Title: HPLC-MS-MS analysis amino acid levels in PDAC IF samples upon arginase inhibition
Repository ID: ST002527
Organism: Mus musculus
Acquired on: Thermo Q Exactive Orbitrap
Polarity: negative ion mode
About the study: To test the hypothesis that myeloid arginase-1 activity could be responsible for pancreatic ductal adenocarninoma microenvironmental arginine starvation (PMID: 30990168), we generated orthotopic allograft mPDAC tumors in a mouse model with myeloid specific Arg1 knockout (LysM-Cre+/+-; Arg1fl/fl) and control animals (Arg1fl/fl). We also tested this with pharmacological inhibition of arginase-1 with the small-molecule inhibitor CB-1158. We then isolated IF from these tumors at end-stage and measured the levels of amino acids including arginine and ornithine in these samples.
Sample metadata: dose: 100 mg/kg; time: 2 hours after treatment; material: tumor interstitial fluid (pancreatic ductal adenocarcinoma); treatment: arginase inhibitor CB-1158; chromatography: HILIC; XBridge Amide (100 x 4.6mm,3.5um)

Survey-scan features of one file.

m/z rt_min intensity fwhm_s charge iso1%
136.8776 6.03 1.0e5 10 - -
255.9650 6.03 1.0e5 13 - -
268.7394 6.03 1.0e5 19 - -
182.8251 6.03 9.0e4 9 - -
226.9561 6.03 9.0e4 12 - -
224.7630 6.03 8.9e4 14 - -
279.9461 6.03 7.5e4 16 - -
198.7990 6.03 6.4e4 9 - -
211.8272 6.03 6.4e4 21 - -
288.0642 6.03 6.2e4 7 - -
319.0051 6.03 5.5e4 7 - -
254.9469 6.03 5.3e4 9 - -
215.8248 6.03 5.2e4 26 - -
220.7670 6.03 5.0e4 13 - -
124.9993 6.03 4.9e4 45 - -
178.8939 6.03 4.8e4 12 - -
180.8272 6.03 4.3e4 7 - -
176.8961 6.03 4.1e4 12 - -
138.0562 6.03 3.7e4 62 - -
275.0551 6.03 3.0e4 7 - -
332.8596 6.03 2.8e4 6 - -
285.2072 6.05 2.8e5 10 1 22
269.9620 6.05 2.0e5 13 - -
271.9598 6.05 1.8e5 16 - -
111.1432 6.05 1.5e5 9 - -
329.1373 6.05 1.4e5 9 - -
213.8259 6.05 9.1e4 23 - -
266.7406 6.05 8.7e4 19 - -
286.0660 6.05 7.1e4 9 - -
216.9540 6.05 6.6e4 14 - -
176.9049 6.05 5.7e4 14 - -
162.9200 6.05 5.2e4 12 - -
286.9777 6.05 4.7e4 12 - -
297.1246 6.05 4.6e4 12 - -
296.9294 6.05 3.8e4 7 - -
160.9222 6.05 3.5e4 13 - -
285.9571 6.05 3.0e4 9 - -
374.9930 6.05 2.8e4 9 - -
140.9719 6.05 2.2e4 7 - -
166.0511 6.08 5.5e5 11 1 8
174.0562 6.08 1.8e5 10 - -
130.0663 6.08 1.6e5 7 - -
295.1917 6.08 1.3e5 11 - -
236.0930 6.08 9.3e4 10 - -
285.1109 6.08 7.5e4 7 - -
174.9069 6.08 6.5e4 11 - -
218.9519 6.08 6.5e4 13 - -
242.1166 6.08 4.8e4 9 - -
407.2810 6.10 3.3e5 8 1 28
266.1608 6.10 1.9e5 9 - -
141.0114 6.10 6.7e4 53 - -
140.9866 6.10 5.5e4 26 - -
156.9857 6.10 5.5e4 10 - -
371.2451 6.10 4.4e4 14 - -
445.2542 6.10 4.3e4 6 - -
120.0167 6.10 3.8e4 53 - -
120.0205 6.10 3.3e4 10 - -
160.9356 6.10 2.9e4 7 - -
165.0671 6.10 2.8e4 42 - -
261.0439 6.12 8.4e5 6 - -
172.0982 6.12 6.4e5 7 1 9
449.1548 6.12 5.5e5 6 1 22
283.1917 6.12 5.5e5 6 1 19
135.8949 6.12 4.1e5 6 - -
180.8423 6.12 3.8e5 6 - -
178.8443 6.12 3.5e5 4 - -
487.1485 6.12 2.1e5 7 - -
216.1096 6.12 1.9e5 7 - -
132.9003 6.12 1.7e5 6 - -
254.1035 6.12 1.6e5 7 - -
443.2577 6.12 1.5e5 7 - -
127.0402 6.12 1.5e5 17 - -
178.8154 6.12 1.4e5 21 - -
128.0177 6.12 1.2e5 9 - -
238.0720 6.12 1.2e5 7 - -
189.0044 6.12 1.1e5 7 - -
137.8920 6.12 1.0e5 6 - -
263.0583 6.12 9.9e4 6 - -
156.9978 6.12 9.7e4 24 - -
140.9195 6.12 9.5e4 7 - -
303.1275 6.12 9.3e4 6 - -
293.1759 6.12 9.2e4 10 - -
176.8175 6.12 8.4e4 19 - -
142.9173 6.12 8.1e4 8 - -
203.1291 6.12 6.9e4 7 - -
214.1451 6.12 6.7e4 7 - -
156.9841 6.12 5.9e4 23 - -
181.0873 6.12 4.9e4 10 - -
116.2938 6.12 4.8e4 6 - -
131.0214 6.12 4.4e4 6 - -
156.0052 6.12 4.3e4 64 - -
343.2130 6.12 4.0e4 6 - -
225.1859 6.12 3.8e4 7 - -
287.9549 6.12 3.3e4 7 - -
199.0977 6.12 3.2e4 8 - -
155.0716 6.12 3.0e4 19 - -
206.0824 6.15 5.9e5 7 1 15
179.0384 6.15 5.8e5 63 1 6
202.1087 6.15 5.4e5 7 - -
165.0195 6.15 2.6e5 7 - -
281.1759 6.15 2.3e5 7 1 17
290.0632 6.15 1.2e5 8 - -
311.1867 6.15 1.1e5 7 - -
163.0185 6.15 1.1e5 10 - -
96.9696 6.15 8.9e4 8 - -
298.0701 6.15 5.7e4 8 - -
184.0617 6.15 4.8e4 11 - -
170.0825 6.15 4.2e4 11 - -
112.9993 6.15 3.5e4 17 - -
180.0379 6.15 3.3e4 11 - -
83.0506 6.15 2.8e4 27 - -
313.1196 6.17 1.8e5 13 - -
192.0668 6.17 1.7e5 11 - -
271.1915 6.17 9.8e4 8 - -
245.0931 6.17 9.2e4 9 - -
249.1859 6.17 3.5e4 7 - -
141.0922 6.17 2.7e4 14 - -
163.0402 6.19 6.9e4 10 - -
129.0305 6.19 5.6e4 7 - -
136.0075 6.19 4.0e4 8 - -
187.0614 6.19 3.7e4 13 - -
209.0458 6.19 3.2e4 6 - -
100.0039 6.22 2.8e5 21 - -
383.0028 6.22 8.3e4 20 - -
157.0506 6.22 8.1e4 23 - -
276.1059 6.22 6.9e4 9 - -
155.0118 6.22 6.8e4 7 - -
241.0123 6.22 6.5e4 16 - -
210.0177 6.22 6.1e4 11 - -
257.0414 6.22 5.7e4 14 - -
274.0206 6.22 5.0e4 21 - -
242.0073 6.22 4.2e4 13 - -
83.0254 6.24 7.5e5 11 - -
72.9932 6.24 5.3e5 13 - -
122.9758 6.24 4.4e5 14 - -
126.9052 6.24 2.9e5 13 - -
135.9711 6.24 2.4e5 14 - -
165.0559 6.24 1.7e5 16 - -
225.0285 6.24 1.4e5 9 - -
183.0068 6.24 1.4e5 9 - -
175.0015 6.24 1.2e5 13 - -
174.0409 6.24 1.0e5 16 - -
323.0448 6.24 8.8e4 9 - -
250.9817 6.24 8.7e4 10 - -
315.0835 6.24 7.7e4 6 - -
255.0907 6.24 7.2e4 6 - -
208.6685 6.24 6.9e4 9 - -
146.9856 6.24 6.0e4 11 - -
169.0275 6.24 6.0e4 6 - -
253.1447 6.24 5.3e4 14 - -
126.0198 6.24 5.2e4 30 - -
185.0037 6.24 5.0e4 7 - -
188.0203 6.24 4.7e4 9 - -
267.1602 6.24 4.3e4 11 - -
227.0251 6.24 4.3e4 11 - -
232.0462 6.24 4.1e4 16 - -
255.1141 6.24 4.0e4 6 - -
119.0728 6.24 3.4e4 91 - -
218.9992 6.24 2.5e4 17 - -
149.0279 6.27 4.8e5 9 - -
208.0020 6.27 4.8e5 10 - -
407.2810 6.27 3.9e5 7 1 29
154.0447 6.27 3.3e5 9 - -
71.0503 6.27 3.1e5 9 - -
208.9350 6.27 3.0e5 13 - -
173.0050 6.27 2.9e5 16 - -
91.0303 6.27 2.5e5 44 - -
92.9280 6.27 2.2e5 9 - -
103.0036 6.27 1.3e5 11 - -
277.0202 6.27 1.3e5 10 - -
209.9990 6.27 1.3e5 11 - -
210.9317 6.27 1.2e5 13 - -
269.1758 6.27 9.5e4 16 - -
184.0980 6.27 8.1e4 10 - -
180.0338 6.27 8.0e4 9 - -
346.1151 6.27 6.9e4 9 - -
117.9969 6.27 6.3e4 7 - -
378.2420 6.27 6.0e4 7 - -
328.0611 6.27 5.6e4 6 - -
209.0022 6.27 5.3e4 23 - -
412.9577 6.27 4.8e4 27 - -
396.9839 6.27 3.7e4 7 - -
191.1152 6.27 3.4e4 6 - -
119.0394 6.27 2.9e4 7 - -
305.0880 6.29 3.7e5 9 1 14
172.9581 6.29 3.1e5 11 - -
143.0715 6.29 1.4e5 29 - -
232.9248 6.29 7.9e4 7 - -
476.1831 6.29 7.9e4 9 - -
142.9915 6.29 7.6e4 16 - -
132.9545 6.29 7.0e4 18 - -
116.0255 6.29 6.3e4 185 - -
124.9993 6.29 6.2e4 27 - -
196.9946 6.29 6.0e4 11 - -
352.9456 6.29 5.8e4 23 - -
333.0831 6.29 5.2e4 6 - -
232.9794 6.29 4.6e4 10 - -
161.0094 6.29 4.1e4 16 - -
243.0275 6.29 2.8e4 18 - -
125.0245 6.31 3.7e5 9 - -
